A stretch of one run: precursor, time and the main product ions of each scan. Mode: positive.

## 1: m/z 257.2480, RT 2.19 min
241.182 <100%>
241.108 <90%>
221.116 <70%>
221.090 <71%>
209.114 <69%>
205.094 <67%>
203.109 <68%>
196.120 <80%>
195.099 <71%>
191.081 <93%>
186.058 <80%>
183.104 <68%>
176.126 <89%>
169.084 <77%>
140.076 <70%>
138.065 <70%>
132.104 <66%>
129.057 <67%>
125.096 <76%>
109.062 <68%>
106.074 <83%>
100.084 <68%>

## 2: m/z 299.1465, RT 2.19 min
299.148 <100%>
280.169 <33%>
276.035 <35%>
263.136 <41%>
263.081 <40%>
259.066 <36%>
257.248 <41%>
240.247 <37%>
226.114 <34%>
219.103 <43%>
219.079 <42%>
213.091 <34%>
203.066 <33%>
199.075 <37%>
185.102 <49%>
180.992 <34%>
159.087 <34%>
153.090 <42%>
128.059 <40%>
123.078 <32%>
107.088 <36%>
85.102 <38%>

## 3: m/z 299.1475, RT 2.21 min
299.146 <100%>
297.166 <35%>
297.135 <24%>
281.235 <27%>
281.134 <37%>
268.071 <21%>
257.248 <29%>
237.020 <21%>
228.077 <21%>
215.113 <23%>
213.091 <21%>
205.083 <21%>
204.136 <21%>
203.072 <21%>
201.125 <22%>
200.089 <22%>
193.068 <21%>
183.105 <23%>
171.013 <22%>
154.125 <21%>
141.092 <21%>
97.101 <29%>

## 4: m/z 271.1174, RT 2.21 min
271.118 <100%>
259.104 <16%>
255.154 <12%>
253.105 <13%>
250.149 <12%>
246.079 <11%>
240.059 <12%>
228.109 <17%>
227.093 <11%>
219.098 <17%>
212.071 <16%>
209.051 <11%>
206.083 <16%>
204.085 <11%>
198.086 <13%>
191.059 <12%>
189.127 <11%>
167.120 <13%>
128.106 <11%>
127.076 <12%>
124.086 <16%>
107.086 <12%>

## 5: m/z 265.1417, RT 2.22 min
265.145 <100%>
259.079 <24%>
249.146 <48%>
247.234 <20%>
247.133 <48%>
247.087 <20%>
243.051 <19%>
241.056 <21%>
222.118 <20%>
220.075 <19%>
203.075 <20%>
203.044 <22%>
199.078 <19%>
199.002 <21%>
179.077 <20%>
178.163 <20%>
173.060 <25%>
167.065 <21%>
166.058 <23%>
153.059 <23%>
137.058 <36%>
127.075 <39%>

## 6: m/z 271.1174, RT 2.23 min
271.119 <100%>
269.218 <21%>
240.090 <17%>
240.057 <19%>
235.141 <17%>
235.096 <17%>
228.164 <17%>
228.113 <31%>
211.001 <17%>
201.100 <22%>
193.125 <22%>
193.096 <19%>
181.046 <17%>
167.104 <20%>
165.087 <19%>
161.143 <17%>
155.075 <20%>
125.095 <19%>
115.042 <20%>
112.114 <17%>
99.042 <20%>
96.048 <18%>

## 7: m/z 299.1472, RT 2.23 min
299.146 <100%>
297.171 <46%>
297.125 <44%>
258.257 <26%>
257.247 <56%>
240.140 <38%>
239.244 <28%>
239.056 <29%>
228.107 <32%>
225.114 <27%>
213.036 <25%>
211.027 <30%>
189.059 <38%>
188.177 <31%>
179.067 <32%>
159.118 <26%>
137.062 <29%>
123.118 <26%>
117.092 <45%>
111.041 <29%>
95.085 <35%>
83.086 <26%>

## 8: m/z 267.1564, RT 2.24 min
267.156 <100%>
245.113 <6%>
241.012 <8%>
232.132 <6%>
230.096 <7%>
221.159 <6%>
215.087 <7%>
209.115 <13%>
207.066 <6%>
207.032 <5%>
205.120 <6%>
205.089 <6%>
199.081 <5%>
191.085 <6%>
190.085 <6%>
175.119 <6%>
153.087 <6%>
145.098 <7%>
139.113 <8%>
125.098 <9%>
109.100 <8%>
95.086 <6%>

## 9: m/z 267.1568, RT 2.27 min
267.156 <100%>
258.126 <7%>
251.128 <11%>
249.143 <7%>
239.118 <6%>
222.194 <6%>
209.116 <8%>
197.130 <6%>
191.106 <7%>
189.123 <6%>
189.090 <6%>
181.150 <6%>
173.058 <6%>
167.108 <6%>
161.094 <6%>
155.079 <6%>
149.026 <6%>
135.116 <6%>
131.088 <7%>
131.050 <6%>
97.107 <6%>
83.012 <6%>

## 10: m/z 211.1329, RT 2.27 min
193.089 <70%>
192.076 <51%>
184.073 <46%>
172.089 <51%>
171.107 <47%>
171.063 <45%>
169.123 <46%>
165.094 <43%>
159.186 <49%>
154.100 <47%>
153.085 <42%>
151.112 <47%>
137.102 <46%>
133.098 <100%>
131.974 <51%>
130.082 <46%>
128.025 <48%>
123.050 <53%>
119.086 <47%>
112.078 <43%>
109.103 <46%>
99.044 <43%>

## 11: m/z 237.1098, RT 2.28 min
237.107 <100%>
229.038 <25%>
228.101 <24%>
218.108 <31%>
212.088 <23%>
203.134 <28%>
201.149 <28%>
197.075 <46%>
193.091 <35%>
189.061 <35%>
181.078 <27%>
179.087 <31%>
178.126 <28%>
163.077 <34%>
157.099 <39%>
157.018 <24%>
145.102 <32%>
138.125 <26%>
107.083 <26%>
99.116 <25%>
99.044 <27%>
75.045 <30%>

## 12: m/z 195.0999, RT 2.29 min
195.097 <100%>
191.068 <26%>
189.007 <28%>
183.063 <41%>
179.061 <58%>
178.801 <25%>
177.125 <33%>
171.063 <32%>
154.058 <31%>
152.081 <28%>
140.112 <29%>
138.055 <31%>
137.097 <53%>
137.051 <29%>
136.112 <28%>
135.114 <25%>
127.057 <29%>
126.975 <27%>
125.060 <32%>
121.107 <28%>
101.071 <28%>
96.083 <25%>

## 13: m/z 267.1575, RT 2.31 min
267.156 <100%>
259.117 <8%>
251.145 <9%>
249.149 <14%>
249.113 <12%>
231.137 <13%>
219.138 <8%>
217.100 <9%>
209.117 <15%>
209.077 <14%>
207.105 <8%>
202.085 <12%>
184.111 <8%>
179.035 <8%>
153.089 <9%>
145.104 <9%>
120.005 <8%>
105.073 <8%>
98.983 <11%>
95.084 <12%>
86.110 <9%>
83.086 <14%>

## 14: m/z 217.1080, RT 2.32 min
217.105 <100%>
209.031 <23%>
204.071 <24%>
199.131 <36%>
199.093 <34%>
193.065 <23%>
183.102 <23%>
181.125 <38%>
181.086 <47%>
175.092 <22%>
169.134 <27%>
169.064 <22%>
164.010 <24%>
158.085 <22%>
147.041 <26%>
141.092 <23%>
139.071 <22%>
127.074 <35%>
99.045 <25%>
95.051 <28%>
93.072 <21%>
89.061 <28%>

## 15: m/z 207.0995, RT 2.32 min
207.101 <100%>
189.119 <25%>
189.045 <28%>
186.061 <27%>
181.057 <27%>
177.090 <29%>
176.087 <33%>
169.066 <33%>
169.038 <33%>
167.065 <30%>
167.025 <30%>
165.130 <25%>
165.050 <29%>
164.061 <29%>
161.133 <25%>
159.070 <28%>
151.084 <33%>
149.097 <39%>
143.104 <26%>
135.079 <26%>
133.067 <41%>
107.084 <26%>

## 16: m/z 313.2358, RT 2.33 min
313.237 <100%>
311.153 <22%>
295.145 <16%>
295.123 <20%>
289.097 <17%>
234.078 <18%>
185.127 <21%>
181.126 <19%>
175.154 <20%>
173.079 <17%>
172.018 <18%>
169.050 <17%>
166.068 <17%>
160.052 <20%>
152.078 <18%>
149.099 <19%>
142.062 <20%>
123.043 <16%>
99.053 <21%>
97.066 <20%>
96.082 <19%>
95.052 <18%>

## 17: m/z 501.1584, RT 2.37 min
501.157 <100%>
402.186 <14%>
350.101 <14%>
342.167 <14%>
325.198 <14%>
319.125 <14%>
315.083 <15%>
299.141 <22%>
284.170 <20%>
283.153 <43%>
267.163 <13%>
267.004 <13%>
261.080 <14%>
255.119 <23%>
241.142 <15%>
225.050 <13%>
223.174 <13%>
223.095 <18%>
203.064 <13%>
195.142 <13%>
192.055 <20%>
144.105 <13%>

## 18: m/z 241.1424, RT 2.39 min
241.141 <100%>
225.147 <56%>
223.093 <42%>
217.039 <45%>
207.144 <86%>
207.100 <61%>
200.095 <43%>
195.109 <42%>
181.124 <38%>
181.058 <41%>
150.104 <40%>
149.103 <49%>
137.104 <43%>
127.087 <41%>
119.085 <39%>
111.084 <50%>
109.102 <49%>
109.064 <43%>
105.073 <42%>
101.057 <51%>
99.078 <53%>
99.047 <65%>

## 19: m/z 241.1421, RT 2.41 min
241.140 <100%>
224.086 <16%>
223.135 <38%>
222.129 <17%>
208.089 <15%>
207.138 <19%>
206.098 <18%>
205.082 <20%>
202.133 <15%>
197.031 <24%>
193.129 <16%>
192.022 <15%>
183.102 <29%>
181.086 <25%>
163.102 <15%>
155.074 <15%>
154.098 <15%>
151.038 <15%>
141.093 <15%>
123.081 <30%>
109.068 <23%>
95.084 <14%>

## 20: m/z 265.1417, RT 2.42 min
265.142 <100%>
261.063 <16%>
255.126 <18%>
246.135 <16%>
245.090 <18%>
233.085 <21%>
231.135 <16%>
225.028 <19%>
223.099 <17%>
220.001 <16%>
202.082 <17%>
193.078 <20%>
191.106 <20%>
166.007 <18%>
162.083 <19%>
153.095 <24%>
150.026 <18%>
143.117 <16%>
130.053 <18%>
127.073 <22%>
113.101 <22%>
99.043 <23%>

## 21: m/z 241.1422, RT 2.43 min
241.141 <100%>
233.103 <36%>
225.145 <52%>
222.073 <37%>
207.136 <52%>
205.121 <62%>
205.088 <36%>
182.136 <35%>
182.031 <38%>
177.092 <48%>
165.088 <41%>
152.078 <37%>
151.075 <38%>
149.102 <35%>
142.124 <43%>
125.057 <34%>
125.024 <34%>
116.971 <37%>
107.087 <56%>
99.045 <57%>
95.048 <34%>
93.071 <42%>

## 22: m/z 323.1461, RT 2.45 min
323.144 <100%>
321.178 <23%>
321.129 <40%>
307.161 <24%>
305.137 <24%>
268.074 <24%>
251.126 <37%>
237.115 <23%>
233.109 <30%>
222.079 <27%>
202.133 <31%>
179.106 <23%>
167.102 <28%>
159.128 <30%>
155.069 <29%>
153.085 <26%>
144.996 <23%>
143.107 <28%>
131.085 <28%>
131.066 <23%>
124.991 <25%>
95.051 <23%>

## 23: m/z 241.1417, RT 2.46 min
241.141 <100%>
232.105 <20%>
225.147 <34%>
223.172 <16%>
212.090 <16%>
210.038 <15%>
207.136 <18%>
207.100 <25%>
181.090 <25%>
179.114 <27%>
149.094 <23%>
149.046 <15%>
143.110 <15%>
143.040 <16%>
125.096 <16%>
123.078 <24%>
119.088 <19%>
109.065 <17%>
107.049 <15%>
103.039 <17%>
97.064 <17%>
93.033 <17%>

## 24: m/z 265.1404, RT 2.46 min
265.141 <100%>
249.147 <33%>
249.113 <19%>
231.152 <17%>
209.045 <14%>
207.138 <16%>
207.101 <14%>
203.075 <14%>
201.099 <19%>
197.122 <15%>
173.099 <14%>
171.115 <15%>
153.090 <14%>
151.116 <22%>
143.087 <14%>
137.125 <16%>
137.091 <15%>
127.042 <15%>
123.115 <16%>
123.082 <20%>
95.049 <14%>
85.100 <18%>

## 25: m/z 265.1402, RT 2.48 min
265.139 <100%>
249.113 <19%>
245.166 <19%>
245.079 <17%>
241.086 <15%>
234.082 <18%>
228.978 <15%>
219.029 <16%>
209.113 <15%>
207.132 <15%>
207.092 <16%>
205.037 <19%>
180.998 <16%>
178.065 <18%>
173.096 <21%>
172.102 <15%>
172.031 <16%>
160.097 <15%>
149.133 <19%>
121.064 <17%>
99.080 <18%>
97.027 <22%>

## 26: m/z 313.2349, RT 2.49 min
313.236 <100%>
295.184 <26%>
295.133 <23%>
279.152 <22%>
271.083 <28%>
258.241 <22%>
257.194 <22%>
243.112 <25%>
236.096 <29%>
233.149 <22%>
222.064 <24%>
218.133 <27%>
213.112 <22%>
211.069 <22%>
187.025 <22%>
183.101 <22%>
179.069 <22%>
139.111 <26%>
100.124 <23%>
97.066 <22%>
83.064 <26%>
82.950 <25%>

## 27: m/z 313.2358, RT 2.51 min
313.235 <100%>
311.148 <54%>
295.190 <54%>
295.084 <52%>
293.209 <56%>
291.085 <58%>
279.145 <46%>
275.147 <60%>
255.250 <44%>
251.901 <46%>
251.160 <72%>
246.104 <47%>
231.051 <46%>
228.086 <43%>
214.104 <54%>
193.151 <49%>
180.990 <50%>
169.054 <43%>
161.065 <59%>
127.080 <54%>
125.098 <43%>
116.104 <53%>

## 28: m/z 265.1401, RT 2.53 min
265.140 <100%>
249.144 <28%>
249.112 <19%>
246.144 <16%>
244.049 <15%>
243.043 <17%>
231.140 <15%>
227.240 <16%>
227.087 <15%>
219.100 <15%>
217.097 <16%>
214.068 <17%>
205.124 <16%>
189.123 <20%>
189.089 <14%>
172.000 <19%>
167.043 <15%>
134.044 <17%>
109.066 <14%>
107.092 <16%>
105.070 <16%>
97.066 <17%>

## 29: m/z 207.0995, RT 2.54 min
207.100 <100%>
204.068 <37%>
191.070 <39%>
189.091 <39%>
188.054 <41%>
177.024 <38%>
176.076 <36%>
175.061 <43%>
171.105 <41%>
150.065 <42%>
149.058 <42%>
148.040 <58%>
139.048 <37%>
137.095 <40%>
136.086 <39%>
125.995 <50%>
125.098 <60%>
125.031 <44%>
107.087 <39%>
105.075 <37%>
98.981 <39%>
85.027 <37%>

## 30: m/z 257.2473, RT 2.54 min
257.245 <99%>
239.085 <39%>
235.050 <44%>
223.129 <65%>
217.071 <39%>
213.129 <45%>
209.082 <48%>
203.101 <39%>
195.098 <43%>
194.100 <41%>
193.076 <39%>
181.091 <37%>
167.110 <40%>
150.045 <46%>
141.095 <39%>
131.087 <45%>
130.044 <41%>
126.089 <44%>
122.109 <54%>
121.103 <41%>
111.080 <100%>
89.057 <51%>

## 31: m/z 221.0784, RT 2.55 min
221.076 <100%>
215.069 <14%>
211.076 <14%>
200.120 <11%>
200.087 <14%>
197.035 <12%>
192.077 <13%>
187.101 <16%>
179.072 <11%>
179.040 <12%>
176.115 <11%>
171.102 <14%>
161.042 <11%>
143.104 <14%>
142.088 <11%>
140.039 <13%>
137.057 <10%>
123.036 <13%>
121.061 <12%>
119.029 <12%>
99.049 <13%>
93.071 <13%>

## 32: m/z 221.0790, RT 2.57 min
221.077 <100%>
209.077 <18%>
204.135 <23%>
202.164 <22%>
185.116 <22%>
181.083 <19%>
179.101 <21%>
179.078 <24%>
179.056 <22%>
167.097 <23%>
157.116 <22%>
152.063 <29%>
150.065 <30%>
149.097 <19%>
143.104 <19%>
143.069 <19%>
130.121 <20%>
125.066 <24%>
123.040 <19%>
115.076 <22%>
99.086 <19%>
99.043 <18%>

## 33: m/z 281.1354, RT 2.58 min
281.137 <100%>
279.127 <20%>
268.067 <18%>
265.140 <32%>
263.172 <26%>
261.063 <19%>
259.063 <19%>
247.268 <19%>
241.044 <18%>
239.207 <19%>
227.147 <23%>
221.077 <31%>
219.064 <19%>
203.076 <21%>
183.138 <19%>
182.996 <18%>
165.068 <19%>
153.092 <18%>
149.024 <24%>
97.099 <19%>
95.085 <19%>
87.044 <20%>

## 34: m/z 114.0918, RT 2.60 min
114.091 <100%>
97.066 <20%>

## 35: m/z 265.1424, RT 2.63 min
265.141 <100%>
249.145 <32%>
249.115 <32%>
247.136 <26%>
231.139 <19%>
223.102 <20%>
221.149 <22%>
211.120 <21%>
209.107 <21%>
206.124 <18%>
199.075 <20%>
193.073 <22%>
191.103 <18%>
167.104 <19%>
159.083 <18%>
155.104 <21%>
128.048 <21%>
125.095 <18%>
111.041 <18%>
105.069 <19%>
98.986 <20%>
93.071 <22%>

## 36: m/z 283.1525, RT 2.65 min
283.151 <100%>
281.138 <14%>
265.250 <9%>
265.142 <24%>
261.062 <8%>
249.141 <8%>
247.130 <11%>
241.012 <8%>
223.019 <9%>
221.123 <8%>
218.065 <9%>
209.118 <15%>
206.075 <9%>
191.150 <10%>
187.139 <7%>
181.088 <7%>
169.092 <8%>
167.070 <10%>
151.111 <10%>
139.080 <9%>
99.042 <16%>
97.101 <12%>

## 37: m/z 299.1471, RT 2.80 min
299.148 <100%>
297.192 <34%>
297.164 <36%>
297.135 <24%>
281.190 <32%>
281.152 <43%>
281.142 <24%>
239.133 <24%>
225.111 <38%>
201.060 <24%>
193.121 <35%>
191.108 <27%>
183.099 <41%>
169.085 <42%>
163.068 <26%>
149.058 <22%>
141.093 <32%>
137.097 <22%>
111.077 <31%>
105.071 <31%>
101.060 <39%>
95.086 <27%>

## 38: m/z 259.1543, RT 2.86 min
241.143 <59%>
241.105 <80%>
240.120 <73%>
223.131 <95%>
219.065 <44%>
211.133 <44%>
207.098 <72%>
206.124 <58%>
205.125 <89%>
195.103 <58%>
181.117 <47%>
181.084 <73%>
166.092 <46%>
143.103 <65%>
141.093 <55%>
139.075 <61%>
130.085 <55%>
125.095 <53%>
123.081 <83%>
99.043 <63%>
99.011 <48%>
95.085 <100%>

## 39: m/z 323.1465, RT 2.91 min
323.146 <100%>
321.139 <19%>
309.011 <15%>
307.255 <16%>
306.142 <19%>
305.160 <27%>
305.092 <16%>
288.135 <19%>
279.175 <14%>
269.149 <24%>
265.116 <25%>
250.154 <14%>
217.118 <17%>
215.096 <14%>
209.151 <15%>
183.099 <15%>
168.081 <17%>
166.125 <15%>
165.089 <25%>
125.022 <22%>
113.094 <16%>
107.088 <14%>

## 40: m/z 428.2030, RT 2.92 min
428.203 <70%>
426.224 <12%>
410.203 <11%>
349.190 <8%>
323.122 <8%>
283.149 <8%>
265.142 <26%>
250.127 <8%>
247.165 <9%>
247.128 <9%>
239.122 <9%>
233.121 <9%>
211.088 <9%>
185.113 <10%>
185.074 <10%>
184.072 <100%>
181.126 <8%>
171.065 <12%>
133.050 <11%>
125.094 <12%>
124.999 <10%>
104.105 <15%>

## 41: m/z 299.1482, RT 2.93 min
299.145 <98%>
297.164 <100%>
297.126 <51%>
283.121 <44%>
281.139 <69%>
278.130 <39%>
263.127 <100%>
260.088 <40%>
257.252 <48%>
245.118 <49%>
223.132 <45%>
205.121 <56%>
203.111 <48%>
203.071 <49%>
199.096 <69%>
187.075 <59%>
173.137 <52%>
167.111 <70%>
165.086 <42%>
149.059 <86%>
121.066 <44%>
109.067 <60%>

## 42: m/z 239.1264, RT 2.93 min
239.125 <100%>
223.131 <34%>
222.114 <27%>
221.114 <42%>
220.168 <19%>
209.045 <23%>
205.123 <28%>
180.156 <20%>
179.106 <22%>
176.110 <35%>
163.117 <24%>
163.073 <19%>
159.120 <25%>
141.091 <24%>
137.057 <29%>
125.091 <19%>
123.082 <21%>
113.065 <23%>
111.081 <43%>
99.045 <31%>
97.063 <23%>
95.050 <44%>

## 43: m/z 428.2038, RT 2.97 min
428.205 <100%>
409.186 <6%>
408.250 <5%>
348.150 <8%>
295.154 <8%>
267.157 <8%>
265.145 <8%>
255.088 <7%>
251.125 <11%>
245.072 <6%>
235.134 <7%>
227.124 <8%>
225.109 <7%>
207.143 <9%>
197.105 <6%>
185.079 <12%>
184.073 <60%>
173.094 <6%>
153.058 <6%>
109.105 <9%>
107.084 <6%>
104.107 <40%>

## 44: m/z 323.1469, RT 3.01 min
323.144 <100%>
307.189 <17%>
307.143 <16%>
305.180 <25%>
304.109 <12%>
291.115 <11%>
289.168 <16%>
281.176 <16%>
244.112 <19%>
242.113 <11%>
232.087 <12%>
227.125 <13%>
215.113 <13%>
193.090 <12%>
185.151 <13%>
173.131 <11%>
169.069 <13%>
141.088 <15%>
137.125 <12%>
127.114 <12%>
109.102 <12%>
109.068 <13%>

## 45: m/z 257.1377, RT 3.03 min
257.136 <100%>
241.145 <26%>
239.162 <26%>
239.129 <71%>
238.152 <34%>
221.119 <30%>
199.095 <29%>
181.119 <31%>
180.107 <28%>
179.104 <30%>
161.093 <29%>
141.091 <40%>
139.075 <36%>
137.092 <25%>
133.098 <39%>
125.096 <32%>
111.081 <44%>
109.062 <30%>
101.059 <28%>
99.045 <35%>
97.029 <27%>
95.088 <30%>

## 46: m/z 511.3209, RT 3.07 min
509.240 <4%>
375.220 <4%>
323.142 <4%>
309.122 <4%>
297.169 <3%>
295.156 <3%>
283.150 <9%>
281.137 <6%>
269.129 <4%>
268.158 <17%>
267.155 <100%>
267.117 <8%>
266.146 <5%>
265.140 <25%>
265.104 <5%>
252.129 <4%>
251.125 <3%>
249.111 <4%>
221.076 <4%>
181.085 <4%>
181.048 <7%>
167.074 <4%>

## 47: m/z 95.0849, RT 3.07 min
95.085 <100%>
91.051 <15%>
83.033 <12%>

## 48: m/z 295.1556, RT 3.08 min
295.153 <100%>
293.158 <16%>
279.138 <26%>
278.179 <30%>
277.116 <16%>
259.173 <18%>
250.168 <16%>
237.096 <38%>
225.126 <17%>
217.124 <21%>
211.074 <40%>
179.037 <15%>
173.135 <15%>
162.103 <16%>
161.094 <20%>
152.105 <18%>
149.097 <15%>
137.093 <21%>
135.075 <23%>
126.092 <22%>
123.045 <17%>
91.058 <17%>

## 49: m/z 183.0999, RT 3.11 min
183.100 <100%>
181.094 <14%>
169.077 <13%>
167.104 <29%>
166.136 <13%>
165.128 <15%>
165.091 <39%>
164.078 <14%>
159.065 <13%>
157.143 <13%>
156.140 <31%>
155.073 <28%>
141.957 <23%>
141.053 <13%>
137.094 <28%>
133.106 <14%>
125.095 <13%>
123.081 <32%>
123.042 <21%>
121.068 <14%>
99.078 <13%>
95.086 <34%>

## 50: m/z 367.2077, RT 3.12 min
367.209 <100%>
365.200 <28%>
365.154 <42%>
351.183 <16%>
350.198 <18%>
325.073 <14%>
307.112 <37%>
286.134 <15%>
236.138 <46%>
218.125 <20%>
209.113 <14%>
207.100 <19%>
205.091 <15%>
203.183 <16%>
202.086 <14%>
197.120 <17%>
193.085 <21%>
188.076 <15%>
161.123 <18%>
125.055 <16%>
99.043 <25%>
97.064 <14%>

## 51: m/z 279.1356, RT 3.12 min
263.160 <41%>
263.128 <31%>
261.157 <23%>
261.117 <28%>
245.136 <27%>
237.102 <35%>
236.099 <23%>
229.071 <24%>
207.153 <34%>
207.079 <29%>
201.096 <23%>
200.108 <25%>
200.079 <37%>
194.082 <26%>
193.134 <26%>
190.096 <27%>
176.075 <24%>
175.111 <24%>
149.023 <100%>
141.078 <27%>
121.103 <27%>
90.026 <25%>

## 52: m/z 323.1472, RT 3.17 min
323.147 <100%>
321.171 <19%>
321.135 <25%>
307.187 <17%>
238.086 <16%>
236.164 <18%>
227.066 <13%>
221.144 <13%>
215.078 <16%>
209.156 <15%>
192.080 <13%>
189.092 <13%>
185.094 <15%>
181.082 <16%>
163.120 <14%>
148.048 <16%>
125.095 <17%>
123.045 <15%>
101.061 <14%>
99.045 <21%>
97.061 <21%>
95.047 <29%>

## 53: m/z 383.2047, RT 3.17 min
383.205 <100%>
381.193 <71%>
365.196 <39%>
363.180 <33%>
363.147 <18%>
349.200 <23%>
347.195 <19%>
319.186 <17%>
309.172 <17%>
296.127 <19%>
294.160 <20%>
265.140 <38%>
256.150 <17%>
245.122 <18%>
225.112 <29%>
205.117 <18%>
200.120 <19%>
181.088 <27%>
170.061 <18%>
161.094 <22%>
149.096 <18%>
109.069 <18%>

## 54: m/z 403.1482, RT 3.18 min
403.147 <31%>
385.221 <15%>
384.209 <13%>
369.225 <22%>
267.089 <17%>
243.147 <13%>
237.084 <13%>
223.133 <13%>
213.039 <18%>
210.093 <13%>
207.103 <20%>
181.088 <16%>
181.045 <18%>
179.072 <14%>
167.109 <15%>
167.073 <12%>
161.095 <21%>
153.094 <21%>
141.091 <14%>
113.072 <100%>
105.039 <12%>
83.051 <20%>

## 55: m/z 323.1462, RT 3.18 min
323.147 <100%>
321.138 <25%>
312.712 <14%>
305.219 <16%>
289.186 <18%>
261.165 <13%>
259.194 <13%>
234.132 <13%>
212.138 <15%>
205.090 <13%>
203.112 <14%>
188.150 <13%>
183.100 <20%>
179.103 <13%>
172.118 <12%>
165.089 <35%>
153.096 <16%>
149.056 <21%>
141.095 <13%>
123.043 <13%>
111.047 <13%>
107.047 <15%>

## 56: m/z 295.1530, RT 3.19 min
295.153 <100%>
293.139 <35%>
279.167 <26%>
279.141 <67%>
277.138 <24%>
275.192 <32%>
261.152 <31%>
255.098 <26%>
241.161 <32%>
237.173 <34%>
185.114 <25%>
171.068 <24%>
161.094 <42%>
160.032 <24%>
158.074 <24%>
148.118 <24%>
139.117 <27%>
139.047 <34%>
135.081 <40%>
125.061 <32%>
123.078 <30%>
97.065 <38%>

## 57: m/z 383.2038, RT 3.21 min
383.205 <100%>
381.186 <47%>
365.186 <21%>
349.188 <25%>
347.188 <20%>
346.246 <19%>
291.148 <20%>
290.127 <19%>
286.174 <20%>
248.138 <23%>
240.093 <23%>
224.119 <18%>
219.104 <35%>
205.128 <22%>
203.126 <24%>
183.105 <26%>
176.086 <21%>
156.138 <20%>
143.107 <23%>
139.077 <19%>
107.089 <19%>
99.045 <29%>

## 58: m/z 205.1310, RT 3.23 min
205.129 <100%>
202.110 <5%>
195.117 <4%>
189.129 <10%>
189.090 <8%>
178.116 <8%>
175.077 <5%>
173.066 <5%>
163.072 <5%>
161.100 <4%>
153.085 <4%>
151.070 <8%>
131.089 <4%>
129.094 <5%>
125.098 <5%>
123.079 <5%>
109.103 <7%>
104.040 <7%>
101.075 <4%>
100.086 <5%>
99.078 <5%>
99.041 <7%>

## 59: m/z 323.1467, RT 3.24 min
323.145 <100%>
321.159 <21%>
307.185 <16%>
305.133 <26%>
301.243 <13%>
291.082 <13%>
287.163 <18%>
284.160 <13%>
283.083 <20%>
278.161 <13%>
243.147 <15%>
237.159 <18%>
235.108 <12%>
233.143 <12%>
229.090 <16%>
223.131 <13%>
209.160 <13%>
181.052 <26%>
170.022 <14%>
151.099 <12%>
149.093 <12%>
97.027 <13%>

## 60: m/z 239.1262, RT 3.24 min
239.129 <89%>
221.112 <100%>
205.117 <56%>
203.105 <55%>
195.108 <46%>
195.067 <46%>
188.087 <47%>
183.102 <46%>
180.132 <46%>
179.104 <85%>
175.111 <45%>
159.121 <59%>
153.090 <71%>
152.115 <46%>
151.075 <60%>
141.089 <46%>
139.070 <56%>
126.102 <48%>
123.079 <73%>
99.059 <54%>
97.065 <63%>
85.028 <60%>

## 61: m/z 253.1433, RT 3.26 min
253.140 <75%>
237.147 <79%>
237.111 <53%>
235.133 <42%>
235.099 <40%>
211.138 <50%>
195.106 <39%>
191.112 <52%>
179.104 <65%>
177.086 <42%>
175.111 <40%>
165.089 <60%>
163.114 <60%>
153.095 <63%>
137.094 <53%>
114.065 <43%>
112.045 <41%>
109.063 <100%>
107.085 <46%>
99.043 <72%>
95.083 <67%>
95.050 <48%>

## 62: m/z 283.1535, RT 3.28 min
283.151 <100%>
267.165 <25%>
266.155 <22%>
265.146 <64%>
264.137 <19%>
263.165 <22%>
249.151 <27%>
247.134 <38%>
231.130 <19%>
223.136 <29%>
221.112 <29%>
209.120 <20%>
199.061 <24%>
184.111 <20%>
183.105 <39%>
165.088 <24%>
153.090 <32%>
139.074 <25%>
127.110 <18%>
123.080 <23%>
123.042 <26%>
119.087 <26%>

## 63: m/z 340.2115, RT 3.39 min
340.212 <100%>
323.151 <13%>
321.208 <16%>
321.172 <24%>
307.151 <13%>
303.154 <14%>
296.184 <13%>
278.174 <15%>
261.158 <13%>
193.083 <13%>
187.104 <13%>
183.101 <13%>
181.055 <22%>
177.125 <19%>
167.106 <16%>
139.075 <15%>
131.086 <15%>
126.091 <14%>
124.076 <16%>
111.079 <16%>
99.041 <16%>
93.071 <16%>

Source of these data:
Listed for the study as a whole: Homo sapiens, environmental samples
Instrument: maXis
Preparation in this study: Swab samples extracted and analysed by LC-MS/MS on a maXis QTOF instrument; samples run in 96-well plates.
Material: house floor surface
Dataset: Amazon skin and environmental samples
Repository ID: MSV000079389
